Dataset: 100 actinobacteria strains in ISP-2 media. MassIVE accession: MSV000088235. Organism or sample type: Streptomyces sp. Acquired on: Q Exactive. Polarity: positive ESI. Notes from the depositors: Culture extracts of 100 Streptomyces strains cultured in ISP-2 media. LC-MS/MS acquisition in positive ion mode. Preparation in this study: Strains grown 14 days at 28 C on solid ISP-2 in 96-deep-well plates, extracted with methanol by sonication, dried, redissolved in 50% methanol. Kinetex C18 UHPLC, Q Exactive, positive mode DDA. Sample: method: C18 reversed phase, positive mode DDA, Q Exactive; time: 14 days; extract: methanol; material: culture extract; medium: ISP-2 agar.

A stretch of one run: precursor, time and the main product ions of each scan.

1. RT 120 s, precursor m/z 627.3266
strong (>30%): 627.329
medium (5-30%): 385.203 467.208
weak (<5%): 166.086 303.114 368.176 386.206 428.171 439.214 440.217 468.211 469.224 510.178 510.288 550.281 567.310 568.291 591.305 592.291 609.319 610.319 611.263

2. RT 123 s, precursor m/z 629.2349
strong (>30%): 414.156 496.161 629.235
medium (5-30%): 314.056 315.063 352.095 370.106 397.129 468.166 497.164 611.224
weak (<5%): 255.079 270.066 299.069 332.066 387.109 415.160 469.169 481.174 498.178 514.171 612.227

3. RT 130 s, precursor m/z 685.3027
strong (>30%): 245.113 328.114
medium (5-30%): 213.087 246.117 310.104 329.117 413.203 441.198
weak (<5%): 185.092 201.123 326.171 358.198 423.187 442.201

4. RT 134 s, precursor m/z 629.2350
strong (>30%): 414.156 496.161 629.236
medium (5-30%): 315.064 397.130 468.166 497.164 611.225
weak (<5%): 201.123 255.043 270.066 299.070 314.056 319.234 332.066 352.096 370.106 415.159 510.178 514.170 611.269 612.227

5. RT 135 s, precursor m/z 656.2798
strong (>30%): 656.282
medium (5-30%): 397.154 414.156 496.161 638.273
weak (<5%): 215.048 217.063 270.066 299.069 315.064 366.148 379.142 397.129 415.160 468.165 480.167 497.165 498.177 514.171 538.229 596.262 620.263

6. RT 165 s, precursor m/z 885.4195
strong (>30%): 227.103 326.171 328.114 441.198 445.229
medium (5-30%): 199.107 201.123 213.087 219.134 310.103 327.175 329.117 413.203 427.219 446.233 538.251 667.292 766.363
weak (<5%): 185.092 229.118 342.129 558.314

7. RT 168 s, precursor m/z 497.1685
strong (>30%): 183.149 266.114 281.058 299.069 351.203
medium (5-30%): 184.152 200.037 215.048 237.032 253.063 255.079 267.117 279.043 297.053 298.085 300.072 322.085 337.048 352.206 437.237 461.148 497.164

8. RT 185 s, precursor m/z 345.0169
strong (>30%): 280.974 303.990
medium (5-30%): 145.029 192.958 218.974 228.979 233.984 236.985 254.996 260.001 269.982 278.011 298.985 304.994 345.017
weak (<5%): 197.078 201.123 241.990 251.995 262.964 281.977 321.977

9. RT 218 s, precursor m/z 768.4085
strong (>30%): 750.397 768.408
medium (5-30%): 550.282 632.286 650.298 751.400
weak (<5%): 430.186 450.181 451.189 454.152 468.289 554.250 633.289 634.302 651.302 732.389 733.371

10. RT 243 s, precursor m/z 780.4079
strong (>30%): 780.408
medium (5-30%): 463.188 480.192 580.292 662.297 762.398 763.389
weak (<5%): 363.172 419.199 447.195 454.152 481.197 537.224 554.251 563.265 581.295 634.302 663.300 679.323 680.309 734.404 764.383

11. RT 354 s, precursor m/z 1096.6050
strong (>30%): 120.044
medium (5-30%): 121.048 232.133 246.149
weak (<5%): 133.101 139.039 172.112 221.117 247.152

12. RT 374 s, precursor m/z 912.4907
strong (>30%): 120.044
medium (5-30%): 121.048 246.149 261.160 298.213 315.253 374.244 445.281 558.365 686.461
weak (<5%): 129.102 172.112 192.139 211.097 227.176 242.186 316.256 411.297 487.329 615.423 671.450 799.544

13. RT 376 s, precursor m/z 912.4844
strong (>30%): 120.044
medium (5-30%): 155.010 246.149 315.253 316.257 395.219 438.261
weak (<5%): 121.048 129.102 131.085 211.097 232.133 261.160 298.212 374.244 396.222 439.265 445.281 456.272 558.365 686.460 799.547

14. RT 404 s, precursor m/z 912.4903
strong (>30%): 120.044
medium (5-30%): 173.021 246.149 261.037 335.074
weak (<5%): 107.086 121.048 131.086 139.039 143.086 232.133

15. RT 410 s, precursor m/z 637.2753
strong (>30%): 311.258
medium (5-30%): 155.010 312.261
weak (<5%): 173.021 211.037 229.047 247.058 291.003 447.251

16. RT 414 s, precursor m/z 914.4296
strong (>30%): 261.037 335.074
medium (5-30%): 120.044 173.021 313.274 383.279
weak (<5%): 121.048 127.039 155.011 163.060 239.237 246.149 336.078

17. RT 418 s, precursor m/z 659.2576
strong (>30%): 311.258 330.996 349.006 659.257
medium (5-30%): 123.080 176.992 195.003 251.029 256.959 269.040 312.262 413.206 423.043 487.242 505.254 567.209 617.180 641.245
weak (<5%): 109.101 350.010 511.171 618.182

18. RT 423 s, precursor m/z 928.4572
strong (>30%): 120.044 261.037 335.074
medium (5-30%): 173.021 336.077 397.295
weak (<5%): 109.029 127.039 163.060 246.149 327.289

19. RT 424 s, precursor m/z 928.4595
strong (>30%): 120.044 261.037 335.074
medium (5-30%): 173.021 327.289 397.295
weak (<5%): 109.028 155.010 163.060 246.149 336.077 415.306

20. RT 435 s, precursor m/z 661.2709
strong (>30%): 313.274 349.006
medium (5-30%): 176.993 195.003 256.958 330.996
weak (<5%): 109.101 113.060 123.080 123.117 251.030 314.277 350.010

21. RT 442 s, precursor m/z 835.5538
strong (>30%): 338.196 355.223 449.228 465.271 466.252
medium (5-30%): 130.050 223.071 240.098 241.082 242.248 257.125 258.108 353.280 448.244 450.232 467.259 483.282
weak (<5%): 101.071 129.066 147.076 212.103 421.234

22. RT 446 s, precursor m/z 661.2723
strong (>30%): 313.274 349.006 661.273
medium (5-30%): 176.992 195.003 256.959 269.040 314.277 330.995 415.223 507.269 643.262
weak (<5%): 113.060 123.042 123.080 251.029 274.970 350.010 423.043 489.259 508.275 569.226

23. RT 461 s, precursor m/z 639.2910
strong (>30%): 313.274
medium (5-30%): 155.010 314.277
weak (<5%): 173.021 211.037 229.047 291.003 449.266

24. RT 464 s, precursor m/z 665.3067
strong (>30%): 339.290
medium (5-30%): 155.010 340.293
weak (<5%): 173.021 211.037 229.047 234.977 247.058 291.003 475.283

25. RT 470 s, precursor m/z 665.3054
strong (>30%): 339.289
medium (5-30%): 155.010 340.293
weak (<5%): 173.021 211.037 229.047 247.058 291.003 475.282

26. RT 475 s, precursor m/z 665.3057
strong (>30%): 339.289
medium (5-30%): 155.010 340.293
weak (<5%): 173.021 211.036 229.047 247.057 291.003 475.283

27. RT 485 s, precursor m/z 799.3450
strong (>30%): 387.051 433.057
medium (5-30%): 415.046 434.059 799.344
weak (<5%): 100.076 123.042 145.097 367.295 388.054

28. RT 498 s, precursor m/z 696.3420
strong (>30%): 525.180 581.243
medium (5-30%): 582.247 637.306 638.311
weak (<5%): 123.042 123.080 393.086 469.116 526.183

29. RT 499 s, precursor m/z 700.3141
strong (>30%): 659.288
medium (5-30%): 660.291 700.315
weak (<5%): 123.042 123.080 137.057 164.008

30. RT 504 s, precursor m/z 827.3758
strong (>30%): 387.051 433.057
medium (5-30%): 415.046 434.060 827.377
weak (<5%): 145.097 388.054 395.327

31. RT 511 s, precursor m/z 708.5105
strong (>30%): 495.266 551.328 607.391
medium (5-30%): 439.202 496.269 552.332 552.506 566.521 567.493 608.394 663.454 664.457
weak (<5%): 109.101 113.060 568.502

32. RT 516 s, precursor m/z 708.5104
strong (>30%): 495.266 551.329 607.391
medium (5-30%): 439.202 496.269 552.332 566.522 608.396 663.454
weak (<5%): 109.101 113.060 115.075 123.080 199.181 245.186 419.364 447.358 552.505 553.510 567.494

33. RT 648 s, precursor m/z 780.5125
strong (>30%): 780.512
medium (5-30%): 167.980 226.951 317.206 508.278
weak (<5%): 123.042 150.145 158.964 172.980 185.990 197.078 226.022 318.210 320.864 331.222 385.134 430.914 443.255 465.236 488.261 513.748 766.799
